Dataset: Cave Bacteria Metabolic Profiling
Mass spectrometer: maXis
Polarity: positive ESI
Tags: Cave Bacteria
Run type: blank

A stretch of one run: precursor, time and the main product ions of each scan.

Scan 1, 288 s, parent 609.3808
strong (>30%): 609.3835
medium (5-30%): 93.0483 319.7693 306.7039 500.4232 93.0713 448.6575 276.1532 328.9699 604.3266 296.1699 87.0432 407.0032 502.7159 355.0398 440.1051 334.9384 587.1758

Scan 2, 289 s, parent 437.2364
strong (>30%): 437.2331
medium (5-30%): 237.0234 136.9354 374.2372 194.1297 118.8872 172.0950 255.1405 95.0861 346.4219 271.1368 305.2157 327.9864 165.1606 231.0963 254.0983 313.1146 139.0978

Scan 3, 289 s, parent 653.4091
strong (>30%): 653.4078
medium (5-30%): 403.4979 323.1588 403.0309 448.0389 470.6552 146.9912 407.1918 634.4576 225.1608 349.1800 387.2108 390.8649 418.1468 569.1903 329.1990 424.3399 450.2180

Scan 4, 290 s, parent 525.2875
strong (>30%): 525.2870
medium (5-30%): 152.1511 396.6593 273.1522 496.2697 398.2206 159.1140 480.6914 298.1381 316.9568 386.4523 464.2130 127.0530 213.1208 60.0776 357.9598 175.1187 455.0506

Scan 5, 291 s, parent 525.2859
strong (>30%): 525.2864
medium (5-30%): 172.0979 303.1320 179.0786 342.8938 444.3018 155.1447 268.1131 378.8736 174.1335 233.9060 221.0042 337.1720 466.5241 156.0771 404.3886 412.1888 354.8973

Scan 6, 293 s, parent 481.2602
strong (>30%): 481.2609
medium (5-30%): 84.0447 306.1053 414.4478 109.0763 197.0514 450.2209 83.9773 308.0806 365.1295 158.0964 268.0510 227.1097 358.9306 300.1837 105.0696 245.9751 251.0835

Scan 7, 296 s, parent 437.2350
strong (>30%): 437.2345
medium (5-30%): 331.2204 266.8938 84.0830 378.2317 93.0675 133.0875 166.1021 184.0551 86.0944 337.9099 134.9954 295.2005 105.0044 392.1038 231.0873 311.0042 345.1909

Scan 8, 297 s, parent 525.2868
strong (>30%): 525.2871
medium (5-30%): 495.8358 184.0740 343.8701 495.3048 452.9075 175.0345 305.1706 434.6965 267.0659 433.6652 183.1528 198.9058 307.0974 381.1057 441.8082 206.9416 446.1054

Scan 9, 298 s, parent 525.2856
strong (>30%): 525.2844
medium (5-30%): 163.0268 329.0806 319.2293 468.9964 278.9417 523.3767 312.9973 321.1002 313.2026 484.0706 285.1039 331.2091 375.1339 491.7060 295.9079 479.1412 218.0004

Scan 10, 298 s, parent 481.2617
strong (>30%): 481.2628
medium (5-30%): 186.1159 172.0996 305.1242 84.0830 130.0859 117.0929 400.9569 140.0843 387.8643 411.6887 415.0795 116.9918 229.1594 353.9620 332.0779 198.0797 231.9039

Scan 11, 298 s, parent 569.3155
strong (>30%): 569.3151
medium (5-30%): 95.0900 210.1279 457.0501 180.1149 430.9004 102.9129 355.2646 493.8240 411.2169 528.7475 136.0799 343.0597 379.9928 425.1675 218.0944 309.0792 420.9807

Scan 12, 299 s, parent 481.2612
strong (>30%): 481.2608
medium (5-30%): 200.0345 87.0433 109.0971 129.1011 165.0585 196.8618 384.0724 119.0021 248.0841 465.1430 400.0873 278.9749 195.0254 270.9686 310.9097 354.1491 336.0600

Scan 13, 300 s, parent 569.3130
strong (>30%): 569.3146
medium (5-30%): 478.9021 567.2856 110.0715 479.5635 455.2798 291.9955 268.1182 332.0635 185.1031 440.1888 539.0728 135.0485 320.0966 355.8644 390.0166 130.0823 297.1039

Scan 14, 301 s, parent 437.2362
strong (>30%): 437.2353
medium (5-30%): 331.2153 116.0928 245.1001 313.0762 294.7535 147.1084 174.0312 290.9301 320.9829 359.6582 415.1203 95.0901 87.0470 198.0406 211.1147 212.1326 415.1892

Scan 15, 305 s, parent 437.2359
strong (>30%): 437.2360
medium (5-30%): 172.0990 278.1522 169.1028 376.0663 189.1027 136.0739 194.8747 196.1068 109.0307 220.1306 214.1669 225.0894 310.0797 154.0500 295.1631 264.0051 285.1580

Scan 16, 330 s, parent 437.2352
strong (>30%): 437.2344
medium (5-30%): 173.0963 181.9228 188.9413 249.1025 316.1609 216.0091 218.9641 319.1333 284.9259 397.4474 173.0728 123.0850 409.2721 84.0811 237.0600 186.0643 256.2561

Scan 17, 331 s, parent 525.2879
strong (>30%): 525.2907
medium (5-30%): 137.1308 135.0798 429.3459 58.0307 303.1355 405.1965 124.9866 211.0595 166.9690 270.9291 273.1882 388.1186 498.8945 116.0691 127.0709 282.0109 301.0177

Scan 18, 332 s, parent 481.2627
strong (>30%): 481.2606
medium (5-30%): 172.0931 243.0378 91.0534 110.0709 155.0903 120.8502 223.0598 407.2397 110.9757 210.9238 298.9794 420.9438 108.0862 142.9834 228.0663 338.9446 415.1482

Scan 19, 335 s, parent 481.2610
strong (>30%): 481.2631
medium (5-30%): 172.1000 155.0854 83.0545 202.1090 251.0484 339.1314 219.0171 173.0833 287.0101 387.0778 337.6651 109.0971 141.1095 245.0822 254.0934 389.2161 276.1698

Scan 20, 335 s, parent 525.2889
strong (>30%): 525.2900
medium (5-30%): 244.9257 185.0732 486.2028 294.1222 325.2812 323.0851 359.2057 232.9312 273.0240 301.1730 179.0228 213.1179 277.1749 348.3818 158.0777 206.8787 223.1668

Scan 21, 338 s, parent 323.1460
strong (>30%): 323.1457
medium (5-30%): 308.0301 251.1230 229.9976 290.0259 164.9307 260.0124 246.0749 165.0252 77.0407 202.0366 84.9620 181.0551 101.0600 241.1326 172.9760 278.0657 278.0197

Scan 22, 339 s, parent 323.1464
strong (>30%): 323.1456 251.1232
medium (5-30%): 308.0341 246.0056 260.0124 245.1435 151.0229 113.0565 127.0150 233.0453 201.0197 169.0095 189.1546 93.0694 157.1020 84.0721 116.0734 321.1816

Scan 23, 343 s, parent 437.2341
strong (>30%): 437.2348
medium (5-30%): 212.0931 331.2143 124.9400 413.9422 224.9133 435.2437 170.8623 171.1223 383.2079 328.0403 254.1258 270.8997 130.0880 260.0984 321.2048 244.1640 271.0241

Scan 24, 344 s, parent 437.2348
strong (>30%): 437.2343
medium (5-30%): 226.1073 86.0962 140.0842 191.0876 230.1279 258.1082 300.1458 173.1015 358.0499 392.9858 159.1014 234.8951 130.0857 172.0949 222.9945 131.1158 183.0532

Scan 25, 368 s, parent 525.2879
strong (>30%): 525.2876
medium (5-30%): 239.1552 255.0645 177.0443 341.2434 329.0891 243.0956 243.8568 265.0988 334.1024 327.1977 459.1180 232.9314 263.1241 86.0595 231.0542 335.1788 326.9830

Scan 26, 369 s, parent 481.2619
strong (>30%): 481.2664 172.0973
medium (5-30%): 87.0451 254.0963 319.7305 157.0697 231.1479 453.1828 254.1446 310.1392 314.0124 153.0278 281.1306 126.0892 357.0091 358.9724 371.7997 275.1765

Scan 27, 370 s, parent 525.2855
strong (>30%): 525.2858
medium (5-30%): 172.0987 249.0962 393.1671 523.4149 325.1950 129.0933 240.9845 315.2108 133.0829 344.8179 300.1458 176.9647 478.2537 254.1041 350.9986 104.0533 215.1364

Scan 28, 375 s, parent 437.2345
strong (>30%): 437.2363
medium (5-30%): 173.0964 188.0571 186.9275 84.0884 214.9704 141.9798 176.1196 203.0851 213.1004 297.2086 323.7986 334.2039 151.0741 237.0417 244.1144 218.0415 269.1718

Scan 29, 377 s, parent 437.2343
strong (>30%): 437.2364
medium (5-30%): 143.0882 234.9257 211.0747 172.0956 379.3112 207.0876 127.9936 183.0050 324.1351 116.9145 193.0705 179.1851 211.1435 171.1224 208.0728 371.2018 315.9951

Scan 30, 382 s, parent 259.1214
strong (>30%): 167.0717
medium (5-30%): 168.0760 169.0854 181.0776 182.0863 257.1180 84.9602 140.8711 149.0749 166.0687 115.0541 155.0853 173.1303 161.0758 188.8457 98.0453 140.0560 130.0641
